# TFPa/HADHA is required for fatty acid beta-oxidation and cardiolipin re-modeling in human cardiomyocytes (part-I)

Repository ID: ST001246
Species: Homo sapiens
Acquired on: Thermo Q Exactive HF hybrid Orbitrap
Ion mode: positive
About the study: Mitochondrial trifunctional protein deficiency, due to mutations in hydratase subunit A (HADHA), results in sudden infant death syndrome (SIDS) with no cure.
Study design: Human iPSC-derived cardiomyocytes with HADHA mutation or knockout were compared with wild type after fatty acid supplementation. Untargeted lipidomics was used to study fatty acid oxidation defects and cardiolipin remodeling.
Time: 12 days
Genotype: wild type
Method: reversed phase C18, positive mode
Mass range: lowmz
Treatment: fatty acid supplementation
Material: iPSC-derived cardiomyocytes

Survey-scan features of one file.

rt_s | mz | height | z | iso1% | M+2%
25 | 168.1230 | 4.4e5 | - | - | -
25 | 134.0599 | 4.3e5 | - | - | -
25 | 256.1752 | 2.7e5 | - | - | -
25 | 196.0970 | 2.7e5 | - | - | -
25 | 300.2014 | 2.5e5 | - | - | -
25 | 156.1382 | 2.0e5 | - | - | -
25 | 344.2276 | 2.0e5 | - | - | -
25 | 212.1491 | 1.7e5 | - | - | -
25 | 200.1451 | 1.8e6 | 1 | 11 | -
25 | 190.1437 | 7.0e5 | - | - | -
25 | 151.0352 | 2.9e5 | - | - | -
26 | 200.0737 | 6.2e5 | - | - | -
26 | 257.0684 | 2.0e5 | - | - | -
26 | 201.1596 | 2.0e6 | 1 | 9 | -
26 | 157.0834 | 6.0e5 | - | - | -
26 | 184.1331 | 5.8e5 | 1 | 6 | -
26 | 260.1854 | 5.6e5 | - | - | -
26 | 267.2065 | 4.7e5 | 1 | 15 | -
26 | 219.1126 | 4.3e5 | - | - | -
26 | 265.1909 | 3.7e5 | 1 | 20 | -
26 | 155.1542 | 3.4e5 | - | - | -
26 | 144.1746 | 3.0e5 | - | - | -
26 | 210.0892 | 2.5e5 | - | - | -
26 | 246.2173 | 2.3e5 | - | - | -
26 | 225.1096 | 2.3e5 | - | - | -
26 | 227.1752 | 2.1e5 | - | - | -
26 | 241.0945 | 1.9e5 | - | - | -
26 | 202.0861 | 1.8e5 | - | - | -
27 | 172.1331 | 2.0e6 | 1 | 10 | -
27 | 335.1058 | 1.8e6 | 1 | 15 | -
27 | 281.2222 | 1.0e6 | - | - | -
27 | 221.2012 | 8.1e5 | - | - | -
27 | 180.1018 | 7.9e5 | - | - | -
27 | 279.2065 | 7.7e5 | 1 | 17 | -
27 | 160.0426 | 7.1e5 | - | - | -
27 | 203.1389 | 6.7e5 | - | - | -
27 | 241.1908 | 6.1e5 | - | - | -
27 | 293.2222 | 5.9e5 | 1 | 20 | -
27 | 217.1908 | 4.4e5 | - | - | -
27 | 183.1016 | 4.3e5 | - | - | -
27 | 170.1173 | 4.2e5 | - | - | -
27 | 357.0878 | 3.3e5 | - | - | -
27 | 155.1065 | 3.2e5 | - | - | -
27 | 380.1636 | 3.1e5 | - | - | -
27 | 176.0704 | 2.8e5 | - | - | -
27 | 217.1542 | 2.7e5 | - | - | -
27 | 229.1912 | 2.1e5 | - | - | -
27 | 274.2013 | 2.1e5 | - | - | -
27 | 188.1279 | 2.0e5 | - | - | -
27 | 183.1491 | 8.7e5 | - | - | -
27 | 160.0756 | 8.1e5 | - | - | -
27 | 295.2379 | 7.2e5 | 1 | 17 | -
27 | 186.1487 | 7.0e5 | - | - | -
27 | 138.1277 | 3.5e5 | - | - | -
27 | 193.1436 | 3.3e5 | - | - | -
27 | 291.1013 | 3.3e5 | - | - | -
27 | 198.1487 | 3.0e5 | - | - | -
27 | 133.0760 | 2.6e5 | - | - | -
27 | 210.1487 | 1.8e5 | - | - | -
28 | 235.2168 | 9.2e5 | - | - | -
28 | 288.2167 | 6.0e5 | - | - | -
28 | 214.0799 | 6.0e5 | - | - | -
28 | 214.1013 | 5.4e5 | - | - | -
28 | 259.1472 | 3.3e5 | 1 | 11 | -
28 | 165.0481 | 2.7e5 | - | - | -
28 | 332.2429 | 2.4e5 | - | - | -
28 | 221.1645 | 2.3e5 | - | - | -
28 | 367.1319 | 2.0e5 | - | - | -
28 | 230.2475 | 1.9e5 | - | - | -
28 | 386.1895 | 7.2e5 | 1 | 22 | -
28 | 144.9821 | 5.2e5 | - | - | -
28 | 212.1647 | 4.2e5 | - | - | -
28 | 251.1853 | 4.0e5 | - | - | -
28 | 230.1750 | 3.7e5 | - | - | -
28 | 186.2215 | 2.8e5 | - | - | -
28 | 234.1334 | 2.3e5 | - | - | -
28 | 200.0702 | 1.9e5 | - | - | -
28 | 309.2535 | 1.7e6 | 1 | 19 | -
28 | 217.1068 | 5.5e5 | - | - | -
28 | 184.2059 | 3.8e5 | - | - | -
28 | 200.1644 | 3.3e5 | - | - | -
28 | 209.2011 | 2.3e5 | - | - | -
29 | 233.0783 | 4.2e5 | - | - | -
29 | 306.1910 | 3.2e5 | - | - | -
29 | 311.1465 | 2.8e5 | - | - | -
29 | 216.1954 | 2.2e5 | - | - | -
29 | 357.2538 | 2.0e5 | - | - | -
29 | 334.2224 | 2.0e5 | - | - | -
29 | 224.1855 | 2.1e6 | 1 | 11 | -
29 | 252.2168 | 1.3e6 | 1 | 11 | -
29 | 289.2484 | 1.0e6 | 1 | 15 | -
29 | 266.1725 | 6.7e5 | - | - | -
29 | 131.1066 | 4.9e5 | - | - | -
29 | 229.1408 | 3.5e5 | - | - | -
29 | 146.9802 | 2.2e5 | - | - | -
30 | 154.1226 | 1.9e6 | 1 | 11 | -
30 | 450.2331 | 1.8e6 | 1 | 20 | -
30 | 455.1886 | 1.3e6 | 1 | 24 | -
30 | 307.2378 | 6.0e5 | 1 | 19 | -
30 | 478.2645 | 5.6e5 | 1 | 24 | -
